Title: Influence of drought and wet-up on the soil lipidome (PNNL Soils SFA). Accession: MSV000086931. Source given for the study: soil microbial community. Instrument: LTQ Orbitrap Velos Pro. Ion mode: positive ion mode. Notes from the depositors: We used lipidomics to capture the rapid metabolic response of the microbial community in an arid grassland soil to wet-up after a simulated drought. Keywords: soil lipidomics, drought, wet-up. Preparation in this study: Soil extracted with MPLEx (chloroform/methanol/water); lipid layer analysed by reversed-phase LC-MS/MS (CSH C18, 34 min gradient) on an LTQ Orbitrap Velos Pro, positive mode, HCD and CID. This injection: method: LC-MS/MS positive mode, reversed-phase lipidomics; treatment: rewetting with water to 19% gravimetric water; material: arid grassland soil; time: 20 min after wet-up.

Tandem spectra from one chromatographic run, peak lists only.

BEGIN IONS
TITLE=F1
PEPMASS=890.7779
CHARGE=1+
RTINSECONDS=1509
573.5544 4
594.4608 3
595.5049 8
596.5279 17
597.5323 19
598.5576 6
599.6013 5
612.1698 5
762.8218 3
846.9587 5
854.8982 7
855.7917 22
872.2632 8
872.8680 100
873.7492 53
END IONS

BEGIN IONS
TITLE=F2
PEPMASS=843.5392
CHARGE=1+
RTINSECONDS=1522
503.2774 6
565.2847 100
577.3898 3
825.8093 9
END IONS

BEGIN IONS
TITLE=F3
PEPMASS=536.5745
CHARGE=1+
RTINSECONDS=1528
535.5997 21
536.2518 1
536.2904 1
536.3251 1
536.3646 1
536.4075 1
536.4369 1
536.5743 100
536.7037 1
536.7389 1
536.7774 1
536.8151 1
536.8911 1
END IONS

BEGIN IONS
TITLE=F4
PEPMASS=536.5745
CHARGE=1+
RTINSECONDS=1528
468.4620 67
518.4990 100
519.2385 51
END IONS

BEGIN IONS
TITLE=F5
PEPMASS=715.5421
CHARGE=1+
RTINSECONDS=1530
187.0536 6
225.0780 6
227.0401 8
317.2128 3
455.3812 3
469.4227 3
523.3858 3
529.5385 8
541.5804 7
565.5243 4
577.3971 3
579.4072 4
591.4819 5
605.4695 5
619.5179 4
633.4859 4
659.5454 6
678.8240 9
679.7397 6
696.6941 100
697.6777 86
698.8011 3
END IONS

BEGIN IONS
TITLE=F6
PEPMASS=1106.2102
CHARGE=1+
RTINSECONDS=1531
296.3298 4
552.6064 54
553.6096 100
554.6126 51
END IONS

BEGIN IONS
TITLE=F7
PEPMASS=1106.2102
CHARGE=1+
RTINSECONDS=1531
552.7421 50
553.7120 100
554.6518 46
END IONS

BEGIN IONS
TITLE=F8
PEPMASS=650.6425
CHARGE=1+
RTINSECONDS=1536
266.2836 6
267.2671 3
284.2942 10
295.2987 36
322.3459 9
323.3301 37
340.3564 100
351.3611 3
384.3824 5
632.6312 17
650.6362 73
END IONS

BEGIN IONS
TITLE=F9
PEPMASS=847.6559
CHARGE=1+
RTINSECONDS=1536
581.4317 5
635.4944 4
689.5960 8
811.7217 9
829.2283 30
829.8894 100
830.7113 7
END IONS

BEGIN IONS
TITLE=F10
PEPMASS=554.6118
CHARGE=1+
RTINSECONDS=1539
283.3179 1
296.3304 15
297.3338 22
298.3371 5
300.3256 2
301.3284 2
535.5995 11
536.6034 6
554.6129 100
END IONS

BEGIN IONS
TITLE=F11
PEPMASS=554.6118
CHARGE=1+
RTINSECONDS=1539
535.7691 100
536.7533 12
END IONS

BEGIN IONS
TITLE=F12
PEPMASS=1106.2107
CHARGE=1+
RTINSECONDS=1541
552.6266 49
553.6462 100
554.6428 51
END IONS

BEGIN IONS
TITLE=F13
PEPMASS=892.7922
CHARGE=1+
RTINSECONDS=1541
575.5729 5
594.5358 5
595.5642 12
596.5654 28
597.5411 34
598.5208 11
599.5620 12
600.6666 4
857.8384 15
874.8149 35
875.7708 100
END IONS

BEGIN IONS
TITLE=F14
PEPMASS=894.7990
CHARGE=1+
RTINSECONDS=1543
549.5276 5
575.5855 5
595.6528 5
596.6938 8
597.5468 15
598.5400 22
599.4929 13
600.6920 4
601.5332 4
617.5345 30
740.9216 3
834.6860 4
836.9076 5
848.9263 4
849.8706 12
858.7850 9
859.8247 11
862.9091 4
876.8041 100
877.7583 77
END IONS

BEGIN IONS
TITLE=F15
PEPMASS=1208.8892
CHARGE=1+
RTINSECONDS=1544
664.6475 5
780.6017 3
835.9007 29
853.8494 10
920.5187 4
1139.5469 4
1150.9845 4
1165.1533 4
1172.7423 9
1173.3734 5
1177.2942 4
1180.9747 4
1190.9856 100
1192.0817 4
END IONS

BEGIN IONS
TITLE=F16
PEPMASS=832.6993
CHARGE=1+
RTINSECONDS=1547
397.3398 6
796.8768 3
814.8568 100
END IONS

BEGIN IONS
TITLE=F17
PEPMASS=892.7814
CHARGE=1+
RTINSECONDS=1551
593.5956 4
594.5842 7
595.5829 14
596.5530 29
597.5467 32
598.5391 11
599.5601 12
834.9019 6
856.9182 4
857.7645 8
860.9130 4
874.8122 49
875.7680 100
END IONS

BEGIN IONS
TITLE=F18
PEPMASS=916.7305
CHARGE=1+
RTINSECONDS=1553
311.2739 4
595.5754 35
596.5615 22
597.5411 27
619.5612 9
621.5723 39
623.5801 14
625.6854 4
645.5705 3
881.0330 4
881.8309 11
897.8923 5
898.9379 27
899.7955 100
END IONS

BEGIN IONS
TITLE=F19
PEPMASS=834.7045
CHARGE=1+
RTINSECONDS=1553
798.8133 4
802.8646 5
816.8248 100
817.7589 5
END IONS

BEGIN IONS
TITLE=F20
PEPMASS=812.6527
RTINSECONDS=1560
534.2919 13
535.2694 100
END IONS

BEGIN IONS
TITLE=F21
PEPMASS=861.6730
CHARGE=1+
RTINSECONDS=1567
197.1106 6
355.2347 8
595.4613 8
669.6243 3
677.6263 3
751.6824 3
779.6611 4
791.8285 3
797.7791 6
803.8005 3
811.7154 10
817.7629 4
819.8048 3
825.8226 10
829.6779 16
833.8625 4
843.0882 20
843.8504 100
844.7122 6
END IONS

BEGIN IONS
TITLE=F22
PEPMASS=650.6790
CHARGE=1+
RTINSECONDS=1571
267.2527 4
295.2792 74
323.3149 100
328.3705 14
351.3364 9
356.3932 14
618.6690 5
632.6730 9
END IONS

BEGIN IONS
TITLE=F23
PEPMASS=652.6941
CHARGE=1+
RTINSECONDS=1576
295.3047 12
296.3065 15
298.2623 7
323.3723 16
324.3421 25
328.3797 5
352.4295 5
396.4214 40
410.4609 37
424.4621 40
438.4805 24
634.7329 100
635.7424 14
END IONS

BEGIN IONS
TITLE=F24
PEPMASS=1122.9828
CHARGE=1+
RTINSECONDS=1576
694.6733 3
810.8202 5
840.8286 3
843.6053 4
844.6114 5
856.6656 3
884.9041 4
956.6501 3
1065.0608 4
1068.8789 5
1079.0592 4
1083.6224 3
1087.2607 15
1088.3148 4
1091.2186 4
1094.8655 4
1105.0211 100
1105.9358 7
END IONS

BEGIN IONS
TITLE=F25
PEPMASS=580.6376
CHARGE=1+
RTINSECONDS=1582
268.3515 12
296.3818 9
324.4402 12
352.4888 21
562.7880 100
563.7715 21
END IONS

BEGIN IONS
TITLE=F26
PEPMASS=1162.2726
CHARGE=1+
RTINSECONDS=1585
580.6373 49
581.6404 100
582.6434 51
END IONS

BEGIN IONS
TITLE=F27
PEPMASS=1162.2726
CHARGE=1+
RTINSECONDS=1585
580.7490 50
581.6942 100
582.7388 51
END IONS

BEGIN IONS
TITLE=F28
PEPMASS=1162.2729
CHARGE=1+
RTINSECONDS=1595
580.6378 50
581.6410 100
582.6440 48
END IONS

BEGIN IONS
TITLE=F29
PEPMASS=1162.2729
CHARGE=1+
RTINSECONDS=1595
580.6730 50
581.7005 100
582.6833 52
END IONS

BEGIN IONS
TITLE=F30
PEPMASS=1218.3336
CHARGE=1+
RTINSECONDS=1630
608.6684 49
609.6712 100
610.6746 50
END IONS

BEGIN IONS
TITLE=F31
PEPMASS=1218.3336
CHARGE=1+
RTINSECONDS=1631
608.8359 53
609.7483 100
610.7023 52
END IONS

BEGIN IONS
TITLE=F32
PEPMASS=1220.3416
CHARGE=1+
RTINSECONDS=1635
608.6692 16
609.6717 67
610.6747 100
611.6782 67
612.6819 16
END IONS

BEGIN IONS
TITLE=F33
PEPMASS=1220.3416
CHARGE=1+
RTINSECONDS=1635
608.7404 18
609.7441 70
610.7420 100
611.7001 68
612.7010 18
END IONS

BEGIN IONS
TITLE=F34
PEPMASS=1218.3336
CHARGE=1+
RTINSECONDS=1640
608.6681 50
609.6710 100
610.6744 49
END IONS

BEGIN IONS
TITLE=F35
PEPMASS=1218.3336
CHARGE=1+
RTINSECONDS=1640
608.7422 55
609.7348 100
610.6939 54
END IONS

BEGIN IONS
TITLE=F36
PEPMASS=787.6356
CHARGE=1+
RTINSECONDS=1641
187.0000 37
409.4326 21
541.5333 14
569.4639 18
595.5676 36
597.5765 13
601.6147 53
607.4604 14
609.4661 24
613.6133 81
635.5081 16
637.5886 24
649.6333 18
651.5490 37
663.5352 40
665.6611 15
677.5236 37
691.6059 13
703.6874 16
705.6714 28
731.6136 39
769.7305 100
END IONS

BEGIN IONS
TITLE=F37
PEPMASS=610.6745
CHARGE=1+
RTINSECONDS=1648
297.3373 10
352.4025 7
354.4118 9
591.7858 37
592.7778 100
END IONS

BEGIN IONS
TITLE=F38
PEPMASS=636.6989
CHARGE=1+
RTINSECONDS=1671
324.4132 14
352.4481 18
618.8530 100
619.8564 17
END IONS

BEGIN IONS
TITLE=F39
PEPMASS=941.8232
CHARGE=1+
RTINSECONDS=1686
95.0853 100
109.1005 63
109.8589 33
125.0299 41
135.1161 44
214.8295 50
271.2531 40
569.7057 37
602.1718 46
745.3888 43
827.0991 47
865.4677 52
END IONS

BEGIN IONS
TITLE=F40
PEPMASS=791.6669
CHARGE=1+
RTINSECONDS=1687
186.9847 25
343.3517 10
411.4529 13
413.4728 10
501.3391 10
513.4902 9
527.4101 17
541.5400 11
555.4445 7
569.6074 11
581.5084 13
595.4684 41
605.6129 52
609.5503 35
617.6420 54
655.6639 18
665.5177 13
681.6504 11
695.6737 10
709.5978 9
735.6104 15
773.7811 100
END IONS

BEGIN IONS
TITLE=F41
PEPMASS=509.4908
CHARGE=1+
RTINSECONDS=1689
99.1166 14
113.1543 18
123.1310 20
127.1290 25
137.1369 20
141.1328 28
151.1756 13
165.2020 24
169.1364 12
183.1573 19
193.1531 19
197.1667 11
211.1874 36
225.1288 18
249.2435 48
267.2382 100
281.2880 10
283.1881 49
441.2612 12
491.3815 28
492.2414 10
509.4976 58
END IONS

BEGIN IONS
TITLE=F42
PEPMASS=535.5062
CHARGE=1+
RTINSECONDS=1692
121.1097 13
123.1393 22
135.1429 24
137.1489 14
149.1279 17
151.1643 14
155.0645 19
177.1896 14
191.2058 14
219.2193 18
225.2448 24
261.3063 22
263.3204 10
267.2853 11
279.3207 76
281.2491 46
293.3477 21
295.3323 20
297.2377 10
467.4240 100
517.5693 59
518.4240 13
END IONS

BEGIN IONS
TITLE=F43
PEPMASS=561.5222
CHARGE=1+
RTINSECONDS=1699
149.1480 6
163.1193 7
225.2381 10
245.2209 11
251.1640 9
261.2262 6
263.2416 15
279.3506 18
281.1415 30
293.2954 5
297.1961 9
299.3117 10
307.3303 9
311.2536 6
313.2845 7
319.2556 21
321.2763 13
525.4846 5
542.9272 9
543.5281 21
544.3721 10
561.5306 100
END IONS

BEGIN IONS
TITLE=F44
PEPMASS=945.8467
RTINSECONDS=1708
578.6875 3
645.6930 3
662.8141 3
663.6475 3
674.7499 4
675.6638 4
689.8198 11
690.6608 5
814.9058 3
855.9459 12
858.8976 3
877.4195 6
886.0007 7
887.8441 17
907.0776 7
909.3364 5
910.0130 11
911.0270 4
914.0692 4
918.0685 4
927.8560 100
928.9401 17
END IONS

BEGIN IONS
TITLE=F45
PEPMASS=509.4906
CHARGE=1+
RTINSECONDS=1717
99.1357 27
123.0434 34
127.0329 12
137.1258 19
141.1843 28
151.1358 14
155.1333 29
165.1730 24
169.2152 12
183.1806 17
207.2422 9
211.1903 34
225.1246 10
243.2778 24
249.2604 52
267.2133 100
283.2107 83
441.4466 23
449.6805 8
453.3790 6
491.5186 25
495.3055 7
END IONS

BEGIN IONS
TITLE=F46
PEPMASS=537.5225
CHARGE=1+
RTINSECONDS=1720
113.0855 18
123.1539 38
127.1288 21
137.1435 21
139.1398 14
141.0374 30
151.1710 27
155.1440 32
165.1418 33
183.1536 16
193.1661 14
207.2358 21
211.2517 50
221.2169 23
225.2195 22
249.2719 47
267.2218 100
271.2285 24
297.2527 30
311.3225 76
519.5938 73
520.3064 25
END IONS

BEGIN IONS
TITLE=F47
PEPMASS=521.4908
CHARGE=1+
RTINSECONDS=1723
111.1331 6
121.0744 14
123.0641 14
135.0529 22
137.1603 8
141.1548 6
149.1632 8
151.0743 7
155.1657 7
163.1481 18
177.1955 8
191.1973 8
219.1485 9
225.2497 9
237.1801 9
261.2352 44
265.2242 9
279.2530 100
283.2918 23
293.2546 16
295.2897 19
503.4562 33
END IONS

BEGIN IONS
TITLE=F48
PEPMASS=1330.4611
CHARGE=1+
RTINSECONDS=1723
352.3928 5
353.3958 4
664.7315 51
665.7341 100
666.7379 48
END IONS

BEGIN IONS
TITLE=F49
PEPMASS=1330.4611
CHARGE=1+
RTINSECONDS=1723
664.9099 59
665.8702 100
666.8250 43
1312.1700 3
END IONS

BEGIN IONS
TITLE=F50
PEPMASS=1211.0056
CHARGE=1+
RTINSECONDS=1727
565.3979 5
702.6436 8
754.1959 6
780.8419 15
782.7284 7
797.0508 5
865.4954 6
870.6539 7
931.5395 5
946.8000 8
984.9704 5
1020.9805 6
1038.8621 5
1157.1703 6
1166.4828 6
1168.4924 5
1173.2073 5
1175.0419 8
1176.0647 13
1179.6364 6
1193.1366 100
1194.1989 14
END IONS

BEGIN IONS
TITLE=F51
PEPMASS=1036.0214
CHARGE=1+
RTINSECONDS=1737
435.4824 3
457.5159 4
489.5026 11
507.5620 12
511.4980 17
525.5377 20
529.4282 9
543.5991 5
563.6938 3
567.5950 6
581.5445 10
585.6630 11
599.5989 16
603.5754 6
617.5929 7
944.0231 17
962.0388 47
980.0527 4
999.9623 6
1018.0173 100
1018.9977 3
END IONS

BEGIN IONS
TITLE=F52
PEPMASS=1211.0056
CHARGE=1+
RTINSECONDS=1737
432.0664 6
438.3441 6
624.7164 7
742.0388 7
748.4420 6
782.7521 12
798.7519 6
890.2203 5
891.8090 7
907.4457 6
912.8865 6
940.7093 5
944.9006 13
1128.1097 9
1151.2638 7
1158.2314 5
1174.9424 14
1176.1315 12
1179.4142 7
1193.1350 100
1194.0745 33
1202.0219 7
END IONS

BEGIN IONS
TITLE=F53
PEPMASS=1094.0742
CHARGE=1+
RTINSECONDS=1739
641.6329 4
665.5749 4
668.4300 5
697.7887 3
741.1935 4
814.0373 4
815.6385 5
837.7931 4
839.6756 4
887.8109 5
996.1821 5
1018.1707 6
1034.3539 4
1036.1736 5
1048.0040 4
1052.1216 5
1055.7739 3
1058.1327 14
1061.9681 9
1076.1010 100
1076.9089 12
1077.5925 7
END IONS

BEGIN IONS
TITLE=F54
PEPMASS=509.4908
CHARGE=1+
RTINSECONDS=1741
109.1406 5
123.0593 13
127.1080 6
137.1835 8
151.1948 9
155.1611 10
165.1840 6
169.2062 8
183.1429 5
211.1853 14
225.2415 10
243.2912 3
249.2827 16
281.3477 4
283.2447 100
425.3456 3
441.2824 14
451.2800 5
491.4629 21
504.0951 5
END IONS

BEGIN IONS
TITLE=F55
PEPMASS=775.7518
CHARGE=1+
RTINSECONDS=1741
407.4065 21
519.6116 4
521.4664 9
533.5571 6
535.5211 54
547.5099 100
549.5513 14
717.5971 8
757.7494 9
END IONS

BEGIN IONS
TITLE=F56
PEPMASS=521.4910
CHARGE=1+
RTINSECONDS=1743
123.0675 27
135.0944 15
137.0667 19
141.0343 23
149.0998 22
151.0670 25
163.1872 16
177.1309 15
191.0905 14
237.2375 30
249.2282 24
251.2133 14
261.2558 46
265.2086 35
267.2521 51
275.3336 12
279.3051 100
283.2545 17
293.2550 31
295.1782 41
503.3367 64
504.2781 42
END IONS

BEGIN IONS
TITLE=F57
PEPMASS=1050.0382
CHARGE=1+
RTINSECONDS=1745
449.4949 4
471.4137 3
487.5774 4
489.5313 19
507.5575 16
525.5193 31
539.5716 6
543.4966 13
563.6673 5
581.5916 15
595.5494 4
599.6263 21
613.6854 3
617.6027 10
631.7468 3
958.0386 19
976.0168 52
994.1671 5
1014.0837 5
1032.0671 100
1032.8948 6
1050.0493 21
END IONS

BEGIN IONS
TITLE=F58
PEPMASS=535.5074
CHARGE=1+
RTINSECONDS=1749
121.1164 11
123.1254 14
135.0754 17
137.1083 10
149.0581 17
163.0413 10
177.1137 15
225.2245 12
239.2773 17
247.1682 13
261.2032 24
265.1948 46
275.2894 14
279.1985 70
281.1682 14
293.2005 45
296.3065 21
297.3388 23
309.2396 12
411.2867 11
467.3259 100
517.4471 33
END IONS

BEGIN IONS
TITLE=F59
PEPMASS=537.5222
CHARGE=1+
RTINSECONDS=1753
123.1273 30
125.0225 28
127.1681 32
137.0983 18
141.1173 18
151.1492 24
155.1184 29
165.2024 17
169.0787 19
193.1510 17
211.2215 44
249.3159 40
267.2932 93
271.1733 23
280.2295 17
281.2119 36
311.2624 86
469.4038 24
504.1547 18
519.3483 100
520.3358 35
528.2958 18
END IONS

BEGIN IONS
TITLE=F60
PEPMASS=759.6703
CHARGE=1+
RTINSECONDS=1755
665.6877 32
683.7010 46
701.6631 100
741.7958 7
END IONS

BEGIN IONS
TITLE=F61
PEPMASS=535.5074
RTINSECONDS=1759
123.1587 9
135.0714 9
137.1457 10
149.1439 8
165.1456 10
225.2170 15
233.2457 11
239.2743 19
251.3181 29
261.2619 21
265.2946 23
267.2436 8
275.2646 13
277.1502 10
279.2244 62
285.2763 8
293.3138 24
309.3068 20
341.2455 8
399.2917 8
467.3229 100
517.4870 48
END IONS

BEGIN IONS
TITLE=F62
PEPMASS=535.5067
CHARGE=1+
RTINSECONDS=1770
123.0658 7
251.2585 18
253.1866 6
261.2607 8
265.2134 10
267.2440 10
279.3036 28
281.1752 5
285.2869 7
293.2603 7
309.3014 7
339.2448 10
341.3021 9
343.3286 10
399.2297 10
411.2574 8
466.3641 5
467.3323 100
503.2629 6
517.4862 35
518.4667 7
519.2576 9
END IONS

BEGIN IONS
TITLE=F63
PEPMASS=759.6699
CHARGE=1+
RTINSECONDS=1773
665.6176 33
683.6065 43
701.6144 100
702.2352 3
741.6794 4
END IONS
